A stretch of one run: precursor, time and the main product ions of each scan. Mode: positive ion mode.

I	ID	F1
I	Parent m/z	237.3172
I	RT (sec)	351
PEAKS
- 121.0989 | 100
- 102.1218 | 96
- 95.0789 | 92
- 95.0851 | 92
- 105.0693 | 82
- 130.0793 | 52
- 95.0913 | 48
- 119.0876 | 46
- 95.0727 | 43
- 142.0705 | 36
- 108.0588 | 36
- 129.0600 | 35
- 97.9740 | 27
- 128.0519 | 22
- 97.9802 | 20
- 109.0977 | 20
- 131.0881 | 20
- 111.0433 | 19
- 122.1074 | 19
- 136.1163 | 19
- 141.0580 | 19
END

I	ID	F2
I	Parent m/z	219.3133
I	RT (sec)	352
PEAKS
- 105.0693 | 100
- 105.0628 | 96
- 105.0563 | 56
- 105.0758 | 54
- 107.0773 | 26
- 107.0839 | 24
- 105.0498 | 21
- 107.0905 | 21
- 114.9860 | 20
- 114.9792 | 20
- 145.0993 | 20
- 109.0977 | 19
- 109.1044 | 18
- 105.0824 | 18
- 95.0479 | 17
- 128.0735 | 17
- 121.0849 | 17
- 134.0642 | 17
- 145.0610 | 17
- 116.0577 | 16
- 121.0779 | 16
- 144.0912 | 16
- 106.0742 | 16
- 135.0809 | 16
- 147.0643 | 16
- 95.9727 | 15
- 102.1282 | 15
- 107.0971 | 15
END

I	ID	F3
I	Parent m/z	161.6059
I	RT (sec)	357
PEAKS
- 105.0693 | 100
- 145.0763 | 92
END

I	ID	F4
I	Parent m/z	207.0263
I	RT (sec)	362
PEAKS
- 105.0628 | 100
- 125.9905 | 49
- 188.9655 | 47
- 99.0392 | 43
- 108.0720 | 38
- 111.0165 | 36
- 191.9895 | 36
- 103.0481 | 32
- 169.0723 | 32
- 99.0329 | 31
- 99.0455 | 31
- 189.0179 | 28
- 149.1278 | 25
END

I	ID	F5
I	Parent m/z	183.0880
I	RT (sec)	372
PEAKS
- 102.1282 | 100
- 107.0379 | 50
- 119.0598 | 50
- 159.1155 | 50
- 129.0600 | 44
- 155.0803 | 42
- 109.0977 | 27
END

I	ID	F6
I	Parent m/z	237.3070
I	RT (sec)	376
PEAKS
- 102.1218 | 100
- 102.1282 | 99
- 105.0693 | 53
- 105.0628 | 51
- 102.1347 | 51
- 102.1154 | 50
- 121.0919 | 29
- 105.0758 | 27
- 107.0839 | 25
- 95.0851 | 25
- 121.0989 | 25
- 95.0789 | 23
- 105.0563 | 23
- 109.0977 | 21
- 162.1339 | 21
- 109.0248 | 21
- 107.0773 | 19
- 102.1411 | 18
- 107.0905 | 17
- 109.0911 | 17
- 109.0314 | 17
- 124.0590 | 17
- 97.0646 | 16
- 97.0708 | 16
- 109.1044 | 16
- 121.0849 | 16
- 95.0479 | 16
- 122.0933 | 16
END

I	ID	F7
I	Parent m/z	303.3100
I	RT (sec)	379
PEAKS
- 121.0639 | 100
- 135.0809 | 35
- 123.0777 | 30
- 105.0693 | 23
- 107.0839 | 20
- 97.0270 | 19
- 167.0715 | 18
- 97.0208 | 16
- 143.0791 | 16
- 122.0653 | 16
- 113.0533 | 15
- 97.0333 | 14
- 131.0881 | 13
- 168.1404 | 13
- 225.0328 | 13
- 121.1059 | 13
- 207.0303 | 13
- 108.0588 | 12
- 119.0806 | 12
- 225.0042 | 12
- 105.0303 | 11
- 129.0528 | 11
END

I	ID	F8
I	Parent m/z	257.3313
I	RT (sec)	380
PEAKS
- 121.0639 | 100
- 123.0777 | 52
- 129.0672 | 37
- 119.0876 | 32
- 122.0583 | 27
- 135.0735 | 27
- 105.0628 | 24
- 148.0749 | 20
- 181.1045 | 19
- 188.0674 | 19
- 206.1267 | 19
- 144.0836 | 18
- 195.0906 | 17
- 135.0440 | 17
- 186.1215 | 17
- 142.0327 | 16
- 106.0873 | 16
- 129.9490 | 16
- 97.0270 | 15
END

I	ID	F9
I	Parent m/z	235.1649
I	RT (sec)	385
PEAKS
- 102.1282 | 100
- 142.0629 | 68
- 107.0839 | 57
- 129.0817 | 52
- 107.0182 | 46
- 131.0590 | 46
- 232.2154 | 43
- 130.0721 | 42
- 95.0789 | 38
- 109.0646 | 37
- 109.1110 | 36
- 116.0645 | 35
- 131.0808 | 33
- 187.0237 | 33
- 105.0693 | 32
- 160.1105 | 32
- 189.1664 | 31
END

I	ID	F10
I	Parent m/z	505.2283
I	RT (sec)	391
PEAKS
- 257.1422 | 100
- 411.6514 | 96
- 411.6772 | 93
- 135.0735 | 86
- 167.0633 | 80
- 119.0806 | 77
- 411.7545 | 73
- 199.0490 | 69
- 121.0639 | 49
- 327.1396 | 43
- 457.2118 | 42
- 411.7287 | 42
- 127.0406 | 40
- 281.1310 | 38
- 111.0433 | 35
- 243.1614 | 35
- 155.0802 | 33
- 159.1075 | 33
- 182.0801 | 32
END

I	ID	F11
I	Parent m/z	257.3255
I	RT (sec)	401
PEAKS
- 121.0639 | 100
- 121.0570 | 95
- 121.0709 | 67
- 121.0500 | 47
- 107.0839 | 41
- 135.0735 | 32
- 107.0773 | 30
- 121.0779 | 29
- 107.0445 | 29
- 97.0708 | 28
- 97.0771 | 28
- 135.0661 | 28
- 97.0646 | 24
- 107.0905 | 24
- 122.0653 | 21
- 107.0379 | 21
- 135.0809 | 21
- 97.0834 | 19
- 237.9115 | 19
- 99.0266 | 18
- 119.0598 | 18
- 129.0600 | 18
- 216.1665 | 17
- 129.0672 | 16
- 198.1004 | 16
- 216.1758 | 16
- 97.0583 | 16
- 99.0329 | 16
END

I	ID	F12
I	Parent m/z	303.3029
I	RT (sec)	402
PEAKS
- 135.0809 | 100
- 97.0208 | 99
- 97.0270 | 95
- 121.0639 | 89
- 105.0693 | 58
- 97.0145 | 53
- 97.0333 | 53
- 167.0715 | 46
- 123.0777 | 45
- 122.0653 | 38
- 119.0806 | 32
- 95.0851 | 31
- 133.0953 | 28
- 95.0913 | 26
- 120.0807 | 24
- 95.0789 | 18
- 161.0924 | 17
- 95.0975 | 17
- 124.0873 | 16
END

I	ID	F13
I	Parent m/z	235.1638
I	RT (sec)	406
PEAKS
- 102.1282 | 100
- 105.0693 | 81
- 107.0445 | 79
- 107.0510 | 72
- 102.1218 | 69
- 105.0628 | 68
- 128.0591 | 65
- 102.1346 | 64
- 143.0791 | 60
- 97.0959 | 50
- 105.0758 | 50
- 107.0773 | 47
- 128.0519 | 47
- 106.9985 | 46
- 143.0867 | 44
- 111.0768 | 42
- 151.0730 | 42
- 106.9919 | 41
- 107.0379 | 40
- 111.0701 | 38
- 128.0663 | 38
- 155.0803 | 38
- 155.0882 | 37
- 202.0891 | 37
- 143.0715 | 36
- 176.1138 | 36
- 97.1021 | 35
- 107.0839 | 35
END

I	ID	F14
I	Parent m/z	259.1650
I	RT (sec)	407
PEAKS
- 121.0709 | 100
- 135.0809 | 94
- 133.0953 | 78
- 95.0479 | 39
- 105.0693 | 39
- 109.0977 | 34
- 95.0417 | 28
- 95.0541 | 26
- 113.9667 | 25
- 95.0851 | 25
- 115.0473 | 25
- 126.0832 | 25
- 131.0881 | 24
- 132.0862 | 24
- 164.0643 | 22
- 104.0562 | 20
- 98.0683 | 19
- 117.0587 | 19
- 186.9976 | 19
END

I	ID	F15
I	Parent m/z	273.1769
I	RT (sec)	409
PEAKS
- 95.0851 | 100
- 95.0789 | 74
- 95.0913 | 74
- 121.0570 | 68
- 121.0639 | 62
- 156.0863 | 62
- 131.0808 | 55
- 156.0942 | 50
- 131.0881 | 43
- 181.0959 | 41
- 181.0874 | 39
- 183.1099 | 38
- 121.0500 | 37
- 156.0784 | 37
- 167.0879 | 37
- 183.1013 | 34
- 185.0919 | 34
- 121.0989 | 33
- 167.0797 | 33
- 183.1185 | 33
- 185.1005 | 33
- 128.0519 | 32
- 131.0735 | 32
- 162.1177 | 32
- 158.0678 | 31
- 123.0777 | 30
- 155.0803 | 30
- 107.0839 | 29
END

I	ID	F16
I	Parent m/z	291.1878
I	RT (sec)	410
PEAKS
- 119.0876 | 100
- 95.0851 | 50
- 107.0839 | 46
- 95.0913 | 36
- 107.0510 | 34
- 95.0789 | 32
- 109.0977 | 29
- 105.0693 | 26
- 121.0639 | 26
- 117.0656 | 22
- 159.1155 | 21
- 135.0883 | 18
- 145.0916 | 16
- 187.1019 | 16
- 117.0244 | 15
- 128.0735 | 15
- 95.0975 | 15
- 157.1034 | 14
- 274.0943 | 14
END

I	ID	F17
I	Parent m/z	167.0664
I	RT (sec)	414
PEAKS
- 107.0445 | 100
- 141.0655 | 66
- 120.0737 | 55
- 109.1044 | 38
END

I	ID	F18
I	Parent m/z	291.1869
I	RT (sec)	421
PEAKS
- 105.0628 | 100
- 120.0946 | 98
- 117.0656 | 89
- 199.1028 | 71
- 107.0905 | 66
- 119.0806 | 64
- 145.0992 | 56
- 95.0851 | 52
- 95.0913 | 46
- 175.1123 | 45
- 169.0970 | 43
- 95.0789 | 42
- 103.0610 | 41
- 128.0591 | 40
- 141.0655 | 40
- 113.0871 | 39
- 147.1182 | 35
- 123.0566 | 30
END

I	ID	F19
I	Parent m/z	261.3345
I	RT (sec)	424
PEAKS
- 121.0639 | 100
- 121.0570 | 96
- 121.0500 | 62
- 135.0883 | 58
- 122.0653 | 57
- 121.0709 | 56
- 135.0809 | 51
- 122.0723 | 47
- 100.9635 | 46
- 135.0957 | 45
- 213.0497 | 40
- 100.9699 | 36
- 122.0582 | 35
- 100.9571 | 33
- 135.0735 | 32
- 213.0405 | 30
- 121.0430 | 29
- 161.0924 | 29
- 97.9739 | 28
- 113.0533 | 28
- 145.0992 | 26
- 122.0793 | 26
- 213.0590 | 26
- 123.0848 | 25
- 145.1069 | 25
- 149.0580 | 25
- 117.0656 | 24
- 135.1030 | 24
END

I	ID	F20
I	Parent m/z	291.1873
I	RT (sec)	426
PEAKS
- 119.0806 | 100
- 119.0875 | 93
- 135.0735 | 86
- 105.0758 | 73
- 117.0656 | 72
- 105.0693 | 71
- 135.0809 | 66
- 117.0724 | 60
- 97.0270 | 58
- 119.0737 | 56
- 105.0628 | 52
- 131.0808 | 52
- 129.0672 | 50
- 129.0744 | 50
- 135.0661 | 48
- 97.0333 | 47
- 105.0823 | 46
- 119.0945 | 46
- 131.0735 | 46
- 117.0587 | 43
- 121.0919 | 42
- 121.0989 | 42
- 97.0208 | 39
- 105.0563 | 36
- 97.0395 | 34
- 129.0817 | 34
- 104.0562 | 33
- 121.0709 | 33
END

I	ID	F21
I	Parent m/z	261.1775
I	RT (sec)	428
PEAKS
- 135.0735 | 100
- 121.0639 | 94
- 105.0693 | 61
- 159.1235 | 52
- 122.0582 | 49
- 118.9351 | 48
- 107.0510 | 31
- 199.1028 | 29
- 95.0479 | 28
- 226.0724 | 28
- 205.1158 | 27
- 95.0541 | 26
- 123.0918 | 26
- 225.0614 | 26
- 119.0945 | 25
- 128.9518 | 25
- 187.1713 | 25
- 101.9550 | 24
END

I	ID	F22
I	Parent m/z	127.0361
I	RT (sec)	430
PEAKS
- 125.0939 | 100
END

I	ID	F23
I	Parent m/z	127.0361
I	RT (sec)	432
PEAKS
- 125.1081 | 100
END

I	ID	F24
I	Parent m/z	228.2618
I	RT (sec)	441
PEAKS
- 228.2644 | 100
- 128.0447 | 39
- 133.1100 | 39
- 212.2347 | 38
- 101.0209 | 36
- 129.0672 | 36
- 155.0882 | 34
- 105.0368 | 32
- 119.0806 | 32
- 143.0791 | 30
- 101.0145 | 29
- 182.0972 | 29
- 121.1129 | 28
- 176.0885 | 28
- 181.0959 | 28
- 106.0350 | 27
- 165.0827 | 27
- 116.9694 | 24
END

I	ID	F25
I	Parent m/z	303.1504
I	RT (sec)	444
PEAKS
- 175.1123 | 100
- 121.0639 | 93
- 97.0270 | 68
- 123.0777 | 64
- 105.0628 | 63
- 97.0208 | 56
- 97.0333 | 42
- 105.0303 | 27
- 176.1138 | 26
- 145.0380 | 24
- 97.0145 | 23
- 260.1655 | 23
- 135.0735 | 22
- 96.0909 | 20
- 97.0395 | 18
- 149.0968 | 18
- 96.0847 | 17
- 106.0677 | 17
- 113.0938 | 17
- 121.1129 | 17
- 121.0989 | 17
- 108.0587 | 16
END

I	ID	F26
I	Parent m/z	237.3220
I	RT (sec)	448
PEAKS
- 105.0628 | 100
- 102.1282 | 87
- 119.0806 | 58
- 107.0839 | 57
- 121.0989 | 51
- 143.0867 | 47
- 95.0851 | 43
- 129.0672 | 43
- 95.0913 | 41
- 111.0767 | 33
- 95.0789 | 32
- 95.0975 | 32
- 97.9614 | 32
- 97.9677 | 29
- 110.0683 | 26
- 95.0479 | 24
- 131.0808 | 23
- 149.0968 | 23
- 97.0583 | 21
END

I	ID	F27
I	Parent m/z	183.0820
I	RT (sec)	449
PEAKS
- 102.1218 | 100
- 115.0745 | 75
- 116.9694 | 53
- 155.1910 | 53
- 154.0617 | 40
- 114.0617 | 38
- 125.1081 | 20
END

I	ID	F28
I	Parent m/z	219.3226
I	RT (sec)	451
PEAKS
- 207.0303 | 100
- 207.0395 | 99
- 135.0735 | 75
- 135.0809 | 75
- 129.0672 | 65
- 121.0989 | 61
- 144.0988 | 59
- 105.0693 | 58
- 207.0486 | 55
- 114.0142 | 51
- 129.0600 | 51
- 147.0797 | 51
- 207.0212 | 51
- 135.0883 | 46
- 159.1235 | 46
- 203.0925 | 46
- 121.0639 | 45
- 121.1059 | 45
- 144.0912 | 43
- 191.0753 | 43
- 102.1282 | 42
- 136.0866 | 42
- 120.0807 | 41
- 129.0744 | 41
- 105.0628 | 39
- 96.9832 | 38
- 121.0709 | 38
- 159.1155 | 38
END

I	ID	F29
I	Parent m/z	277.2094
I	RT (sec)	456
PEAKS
- 105.0693 | 100
- 145.0992 | 50
- 119.0806 | 44
- 189.0441 | 41
- 121.0989 | 29
- 95.0851 | 28
- 131.0808 | 27
- 117.0656 | 26
- 121.0639 | 24
- 95.0913 | 22
- 110.1083 | 21
- 95.0789 | 20
- 110.0617 | 20
- 102.9449 | 17
- 107.0773 | 16
- 123.0143 | 16
- 137.0440 | 15
- 171.0350 | 14
END

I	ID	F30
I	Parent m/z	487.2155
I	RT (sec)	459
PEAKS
- 167.0633 | 100
- 119.0875 | 93
- 168.0745 | 93
- 411.6771 | 63
- 411.6513 | 58
- 411.7545 | 50
- 443.2244 | 50
- 121.0639 | 49
- 159.1075 | 43
- 157.0795 | 33
- 183.0583 | 32
- 289.1633 | 31
- 169.0722 | 29
- 121.1059 | 28
- 284.1633 | 26
- 205.0885 | 25
- 241.1452 | 25
- 120.0876 | 24
- 155.0723 | 23
- 200.1077 | 23
END

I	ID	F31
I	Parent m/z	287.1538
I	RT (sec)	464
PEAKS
- 119.0806 | 100
- 119.0875 | 74
- 97.0270 | 68
- 119.0737 | 64
- 97.0208 | 61
- 123.0777 | 59
- 105.0628 | 51
- 123.0707 | 44
- 97.0333 | 43
- 105.0563 | 40
- 105.0693 | 37
- 123.0848 | 35
- 95.0789 | 33
- 167.0633 | 32
- 119.0945 | 31
- 167.0715 | 31
- 95.0851 | 27
- 97.0145 | 26
- 109.1110 | 26
- 95.0974 | 25
- 109.1043 | 24
- 167.0797 | 23
- 95.1036 | 22
- 147.1105 | 22
- 167.0551 | 21
- 95.0913 | 21
- 120.0876 | 21
- 121.0989 | 20
END

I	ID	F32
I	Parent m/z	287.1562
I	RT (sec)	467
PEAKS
- 97.0208 | 100
- 97.0270 | 80
- 97.0145 | 72
- 119.0875 | 67
- 145.0992 | 64
- 119.0806 | 61
- 95.0789 | 56
- 157.0874 | 52
- 119.0945 | 51
- 145.1069 | 50
- 157.0954 | 45
- 223.0934 | 45
- 223.1029 | 44
- 119.1014 | 43
- 95.0851 | 42
- 157.0795 | 40
- 105.0628 | 39
- 145.0916 | 39
- 201.1152 | 38
- 95.0727 | 37
- 97.0333 | 37
- 134.9849 | 37
- 201.1242 | 36
- 105.0693 | 35
- 161.0924 | 33
- 119.0737 | 32
- 157.1033 | 32
- 119.1083 | 31
END

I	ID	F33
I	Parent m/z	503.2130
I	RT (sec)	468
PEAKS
- 327.1511 | 100
- 167.0633 | 93
- 411.6513 | 67
- 357.1590 | 61
- 411.6771 | 48
- 121.0639 | 47
- 119.0806 | 45
- 283.1472 | 40
- 165.0908 | 39
- 259.1626 | 33
- 199.0580 | 33
- 411.7545 | 33
- 358.1559 | 30
- 136.0792 | 30
- 168.0745 | 26
- 135.0735 | 24
END

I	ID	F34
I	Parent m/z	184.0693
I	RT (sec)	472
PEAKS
- 102.1282 | 100
- 145.0916 | 54
- 126.9762 | 43
- 153.0465 | 41
- 119.0598 | 39
- 131.0444 | 34
- 155.9435 | 21
END

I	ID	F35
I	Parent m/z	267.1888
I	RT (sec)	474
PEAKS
- 109.0645 | 100
- 109.0579 | 79
- 109.0712 | 71
- 95.0789 | 54
- 95.0851 | 46
- 95.0727 | 44
- 109.0513 | 37
- 95.0912 | 29
- 109.0778 | 26
- 111.0767 | 25
- 110.0817 | 21
- 95.0665 | 20
- 111.0834 | 19
- 110.0750 | 18
- 139.1111 | 18
- 111.0700 | 17
- 102.1282 | 15
- 119.0737 | 15
- 95.0974 | 14
- 97.0646 | 14
- 109.0446 | 14
- 110.0883 | 14
- 135.0735 | 14
- 189.0528 | 14
- 159.0915 | 14
- 133.0953 | 13
- 119.0806 | 13
- 187.0584 | 13
END

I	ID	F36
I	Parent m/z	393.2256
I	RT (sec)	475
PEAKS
- 99.0455 | 100
- 119.0875 | 92
- 99.0392 | 83
- 127.0334 | 76
- 99.0518 | 62
- 97.0646 | 46
- 121.0989 | 46
- 133.0953 | 44
- 97.0708 | 36
- 98.9760 | 35
- 161.1246 | 33
- 266.1305 | 32
- 99.0329 | 31
- 121.1198 | 31
- 147.1182 | 31
- 131.0735 | 30
- 189.1663 | 29
- 139.1111 | 28
- 105.0693 | 27
- 98.9823 | 25
- 109.1043 | 25
- 131.0008 | 25
END

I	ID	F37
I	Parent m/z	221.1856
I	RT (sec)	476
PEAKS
- 191.0051 | 100
- 151.1276 | 92
- 115.0541 | 73
- 131.0590 | 68
- 124.0237 | 66
- 126.9690 | 56
- 103.0545 | 54
- 128.9446 | 49
- 122.9016 | 46
- 95.0974 | 44
- 95.1036 | 44
- 113.0330 | 44
- 128.0519 | 44
- 110.9697 | 39
- 179.0845 | 36
END

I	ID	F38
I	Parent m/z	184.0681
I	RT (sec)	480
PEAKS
- 102.1282 | 100
- 128.9807 | 24
- 141.0655 | 21
- 105.0693 | 19
- 118.9420 | 18
- 100.9890 | 16
- 153.0465 | 16
- 170.1558 | 15
- 100.9826 | 11
- 100.9954 | 9
- 155.9435 | 9
END

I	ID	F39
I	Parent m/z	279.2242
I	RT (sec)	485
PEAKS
- 109.0977 | 100
- 95.0851 | 81
- 95.0912 | 65
- 95.0789 | 61
- 133.1026 | 52
- 171.0434 | 42
- 189.0528 | 39
- 107.0839 | 38
- 117.0656 | 35
- 121.1059 | 33
- 95.0974 | 31
- 105.0693 | 31
- 95.0727 | 29
- 119.0875 | 29
- 143.0714 | 28
- 159.1155 | 22
- 147.1105 | 21
- 95.0603 | 20
- 95.0665 | 19
- 95.0541 | 19
- 161.1246 | 19
END

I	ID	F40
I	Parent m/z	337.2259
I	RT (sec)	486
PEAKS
- 145.0916 | 100
- 145.0992 | 94
- 109.1110 | 87
- 109.1043 | 80
- 111.0834 | 77
- 110.1017 | 69
- 111.0767 | 63
- 122.0723 | 57
- 105.0693 | 56
- 109.0977 | 56
- 109.1176 | 56
- 122.0793 | 54
- 176.1475 | 50
- 145.1069 | 49
- 203.1468 | 49
- 105.0758 | 47
- 110.0950 | 47
- 107.0839 | 46
- 110.1083 | 46
- 146.1031 | 46
- 149.0115 | 46
- 192.1390 | 46
- 145.0839 | 44
- 147.1182 | 44
- 227.0475 | 44
- 111.0901 | 43
- 137.0068 | 43
- 137.0143 | 41
END

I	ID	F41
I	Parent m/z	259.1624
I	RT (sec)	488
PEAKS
- 135.0735 | 100
- 135.0809 | 85
- 135.0661 | 59
- 187.1105 | 45
- 135.0883 | 44
- 187.1018 | 42
- 107.0445 | 36
- 123.1130 | 35
- 105.0758 | 30
- 154.0774 | 30
- 128.0591 | 28
- 117.9330 | 27
- 95.9851 | 26
- 103.0609 | 25
- 107.0379 | 25
- 107.0773 | 25
- 123.1200 | 25
- 154.0853 | 25
- 95.9789 | 24
- 103.0545 | 24
- 105.0823 | 24
- 187.1192 | 24
- 107.0510 | 23
- 161.1165 | 22
- 107.0839 | 21
- 121.0569 | 21
- 128.0519 | 21
- 96.0847 | 20
END

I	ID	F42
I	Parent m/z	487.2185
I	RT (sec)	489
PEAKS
- 327.1511 | 100
- 95.0851 | 73
- 411.6771 | 64
- 261.1601 | 54
- 259.1626 | 53
- 119.0875 | 51
- 95.0789 | 50
- 95.0912 | 48
- 411.6513 | 46
- 121.0639 | 42
- 443.2511 | 37
- 167.0551 | 36
- 325.1210 | 34
- 260.1655 | 34
- 411.7544 | 34
- 141.0730 | 32
- 283.1685 | 32
- 143.0790 | 27
- 189.0877 | 27
- 307.2238 | 27
- 347.2309 | 27
END

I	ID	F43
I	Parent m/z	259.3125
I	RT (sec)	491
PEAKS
- 135.0809 | 100
- 164.0724 | 96
- 123.0777 | 91
- 141.9721 | 53
- 165.0908 | 48
- 149.0580 | 41
- 113.9599 | 36
- 104.0368 | 34
- 108.0521 | 34
- 114.9928 | 33
- 117.0656 | 33
- 95.0851 | 31
- 95.0912 | 31
- 176.0801 | 31
- 206.1175 | 31
- 132.0423 | 30
- 163.1544 | 30
END

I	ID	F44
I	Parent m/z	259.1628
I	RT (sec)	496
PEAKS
- 135.0809 | 100
- 135.0735 | 85
- 97.0646 | 58
- 135.0883 | 56
- 150.0599 | 47
- 122.0723 | 44
- 97.0583 | 43
- 125.0442 | 42
- 150.0521 | 38
- 125.0513 | 36
- 176.0632 | 36
- 97.0708 | 35
- 107.0773 | 35
- 121.0779 | 35
- 147.1182 | 35
- 96.0847 | 31
- 122.0793 | 31
- 171.1181 | 31
- 121.0849 | 29
- 135.0661 | 29
- 139.1186 | 29
- 147.1259 | 29
- 150.0677 | 29
- 121.0150 | 28
- 157.0079 | 28
- 157.0158 | 28
- 172.0832 | 28
- 172.0915 | 28
END

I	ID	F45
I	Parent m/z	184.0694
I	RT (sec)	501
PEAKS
- 102.1282 | 100
- 102.1218 | 74
- 98.9823 | 66
- 102.1346 | 60
- 98.9760 | 45
- 98.9886 | 44
- 95.0479 | 39
- 95.0417 | 24
- 95.0541 | 24
- 102.1154 | 23
- 102.1410 | 21
- 98.9949 | 18
- 155.0802 | 18
- 155.0881 | 15
END

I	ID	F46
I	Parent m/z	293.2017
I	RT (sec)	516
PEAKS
- 95.0851 | 100
- 95.0789 | 88
- 95.0912 | 64
- 107.0839 | 47
- 121.0989 | 40
- 95.0727 | 35
- 107.0773 | 35
- 109.0645 | 34
- 109.0579 | 33
- 107.0905 | 31
- 95.0974 | 30
- 121.1059 | 28
- 121.0919 | 26
- 117.0656 | 24
- 105.0693 | 23
- 117.0724 | 20
- 105.0628 | 19
- 133.0953 | 19
- 109.0712 | 17
- 109.0977 | 16
- 147.1182 | 15
- 133.1026 | 15
- 109.0513 | 14
- 117.0587 | 14
- 123.1270 | 13
- 109.1043 | 13
- 163.1301 | 13
- 168.0827 | 13
END

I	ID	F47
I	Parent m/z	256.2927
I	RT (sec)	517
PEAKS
- 179.0845 | 100
- 179.0760 | 85
- 107.0773 | 68
- 179.0930 | 61
- 116.9488 | 55
- 116.9419 | 52
- 172.9591 | 52
- 107.0707 | 50
- 135.0735 | 50
- 121.0989 | 48
- 97.0583 | 47
- 98.0620 | 47
- 128.0231 | 47
- 157.0874 | 47
- 97.0646 | 45
- 128.0303 | 45
- 157.0795 | 44
- 197.1272 | 42
- 121.0639 | 41
- 172.9507 | 41
- 107.0839 | 39
- 135.0809 | 39
- 98.0682 | 36
- 121.0569 | 36
- 121.0919 | 36
- 197.1183 | 35
- 172.9674 | 32
- 98.0557 | 30
END

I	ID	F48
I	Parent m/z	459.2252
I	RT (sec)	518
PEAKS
- 411.6771 | 100
- 411.6513 | 92
- 411.7544 | 58
- 167.0551 | 54
- 95.0789 | 53
- 109.0911 | 52
- 95.0851 | 46
- 189.1576 | 44
- 109.0977 | 43
- 305.1457 | 43
- 167.0633 | 41
- 101.0975 | 37
- 189.1488 | 37
- 189.1663 | 37
- 305.1346 | 36
- 96.0785 | 35
- 109.0844 | 35
- 167.0469 | 35
- 119.0875 | 32
- 140.1392 | 32
- 123.0989 | 31
- 177.1604 | 31
- 227.1240 | 31
- 283.2861 | 30
- 305.1568 | 30
- 135.1473 | 29
- 255.1500 | 29
- 148.1290 | 28
END

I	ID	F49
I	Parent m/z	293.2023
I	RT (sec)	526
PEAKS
- 95.0851 | 100
- 95.0789 | 98
- 107.0839 | 96
- 97.0646 | 91
- 97.0583 | 80
- 107.0773 | 76
- 107.0905 | 76
- 147.1105 | 64
- 147.1182 | 64
- 97.0708 | 62
- 95.0912 | 60
- 133.0953 | 57
- 95.0727 | 54
- 161.0924 | 54
- 161.0843 | 51
- 121.0989 | 44
- 107.0970 | 43
- 131.0881 | 41
- 161.1246 | 39
- 97.0520 | 38
- 137.0960 | 38
- 121.0919 | 38
- 131.0808 | 38
- 133.1026 | 38
- 147.1259 | 36
- 97.0771 | 35
- 133.0880 | 35
- 147.1028 | 35
END

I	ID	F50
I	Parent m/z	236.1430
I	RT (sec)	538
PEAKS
- 159.0755 | 100
- 102.1282 | 85
- 118.0709 | 57
- 129.0816 | 49
- 105.9565 | 43
- 155.0011 | 43
- 107.0839 | 39
- 155.0723 | 39
- 101.9486 | 37
- 142.0705 | 37
- 97.9928 | 35
- 143.0942 | 35
- 158.0837 | 35
- 97.9865 | 32
- 119.0460 | 32
- 134.1010 | 32
- 95.0851 | 30
- 160.0783 | 30
- 193.0998 | 29
END

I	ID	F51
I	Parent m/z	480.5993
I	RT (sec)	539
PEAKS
- 411.6513 | 100
- 411.6771 | 100
- 411.7544 | 73
- 339.2769 | 64
- 339.2652 | 57
- 119.0875 | 47
- 223.0365 | 46
- 223.0460 | 46
- 339.2886 | 38
- 121.0639 | 37
- 143.0790 | 37
- 109.1043 | 36
- 119.0806 | 36
- 123.0707 | 36
- 135.0809 | 36
- 135.0735 | 34
- 143.0714 | 33
- 259.1523 | 33
- 107.0905 | 32
- 205.1067 | 32
- 340.2720 | 32
- 107.0839 | 31
- 259.1626 | 31
- 340.9987 | 31
- 121.0919 | 30
- 151.1042 | 30
- 266.9599 | 30
- 96.0847 | 29
END

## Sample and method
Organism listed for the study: Fungi
Mass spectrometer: micrOTOF
Preparation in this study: Crude extracts of fungal pure cultures analysed by UPLC-HR-ESI-MS/MS on a micrOTOF instrument.
Study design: Crude extracts of fungal strains isolated from the root endosphere of various plant species across Europe were profiled by UPLC-HR-ESI-MS/MS for chemotaxonomy. Each run is a different strain grown in pure culture, so there is no designed comparison between conditions.
Sample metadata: material: crude extract of pure culture; setting: root endosphere of plants, Europe; method: UPLC-HR-ESI-MS/MS micrOTOF
Data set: Metabolomics-based chemotaxonomy of root endophytic fungi - UPLC-HR-ESI-MS/MS dataset
